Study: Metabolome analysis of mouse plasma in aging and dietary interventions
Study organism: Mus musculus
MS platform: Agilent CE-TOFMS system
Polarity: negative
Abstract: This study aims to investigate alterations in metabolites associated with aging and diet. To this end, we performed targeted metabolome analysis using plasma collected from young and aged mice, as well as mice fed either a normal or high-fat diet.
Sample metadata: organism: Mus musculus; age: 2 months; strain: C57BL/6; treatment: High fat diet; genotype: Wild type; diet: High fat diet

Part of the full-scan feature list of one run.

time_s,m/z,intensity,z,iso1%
1318,194.984,3.0e3,-,-
1318,61.601,1.6e3,-,-
1319,62.032,2.2e3,-,-
1320,61.254,2.1e3,-,-
1321,194.989,3.2e3,-,-
1321,118.933,1.8e3,-,-
1321,91.036,1.7e3,-,-
1322,59.950,7.4e3,-,-
1322,60.275,5.5e3,-,-
1322,61.427,1.9e3,-,-
1322,58.714,4.1e3,-,-
1322,60.746,3.0e3,-,-
1322,60.936,2.4e3,-,-
1322,61.363,1.9e3,-,-
1322,137.048,1.7e3,-,-
1323,666.025,1.5e3,-,-
1324,60.234,5.8e3,-,-
1324,61.199,2.3e3,-,-
1324,120.173,7.4e3,-,-
1325,59.631,1.4e4,-,-
1325,61.496,1.9e3,-,-
1325,121.561,1.6e3,-,-
1326,60.093,9.9e3,-,-
1326,155.004,2.1e3,-,-
1326,92.133,1.1e4,-,-
1327,58.910,3.8e3,-,-
1327,118.743,1.5e3,-,-
1328,59.873,8.3e3,-,-
1328,61.290,2.1e3,-,-
1328,124.040,1.5e3,-,-
1329,60.596,3.5e3,-,-
1329,121.169,2.3e3,-,-
1329,121.407,1.9e3,-,-
1329,121.650,1.8e3,-,-
1330,120.780,2.6e3,-,-
1330,77.023,1.8e3,-,-
1331,59.955,7.2e3,-,-
1331,58.848,4.1e3,-,-
1331,121.208,2.2e3,-,-
1331,137.048,1.8e3,-,-
1331,61.756,1.5e3,-,-
1332,137.043,1.5e3,-,-
1332,61.793,1.4e3,-,-
1332,59.761,1.1e4,-,-
1333,60.591,3.6e3,-,-
1334,120.562,3.5e3,-,-
1334,118.667,1.6e3,-,-
1334,58.616,3.7e3,-,-
1334,118.224,1.8e3,-,-
1335,121.311,2.1e3,-,-
1335,124.035,1.7e3,-,-
1336,60.202,6.2e3,-,-
1336,121.342,2.0e3,-,-
1337,92.162,5.6e3,-,-
1337,60.374,4.7e3,-,-
1337,120.690,3.3e3,-,-
1338,92.191,5.0e3,-,-
1338,58.767,3.9e3,-,-
1338,61.363,1.9e3,-,-
1338,106.021,1.9e3,-,-
1338,92.582,1.6e3,-,-
1338,121.670,1.5e3,-,-
1338,120.824,2.6e3,-,-
1338,60.909,2.6e3,-,-
1338,121.798,1.4e3,-,-
1339,92.426,2.4e3,-,-
1339,61.218,2.3e3,-,-
1340,92.219,4.5e3,-,-
1340,123.993,1.7e3,-,-
1340,65.999,1.4e3,-,-
1341,60.184,6.6e3,-,-
1341,92.347,2.9e3,-,-
1341,62.030,2.6e3,-,-
1342,121.246,2.1e3,-,-
1345,118.984,1.6e3,-,-
1346,60.093,9.6e3,-,-
1346,120.243,5.7e3,-,-
1346,60.754,3.0e3,-,-
1346,118.521,1.7e3,-,-
1346,124.035,1.6e3,-,-
1346,120.173,7.4e3,-,-
1346,60.320,4.9e3,-,-
1347,118.800,1.6e3,-,-
1348,118.388,1.8e3,-,-
1349,60.121,8.7e3,-,-
1349,119.930,6.9e3,-,-
1349,120.958,2.5e3,-,-
1350,119.899,7.2e3,-,-
1350,92.191,4.8e3,-,-
1351,61.190,2.3e3,-,-
1352,58.776,4.2e3,-,-
1353,59.891,7.9e3,-,-
1353,77.994,3.9e3,-,-
1353,60.959,2.4e3,-,-
1353,121.381,2.0e3,-,-
1354,60.428,4.4e3,-,-
1354,194.984,3.3e3,-,-
1354,150.044,1.5e3,-,-
1354,60.185,6.6e3,-,-
1354,61.318,2.0e3,-,-
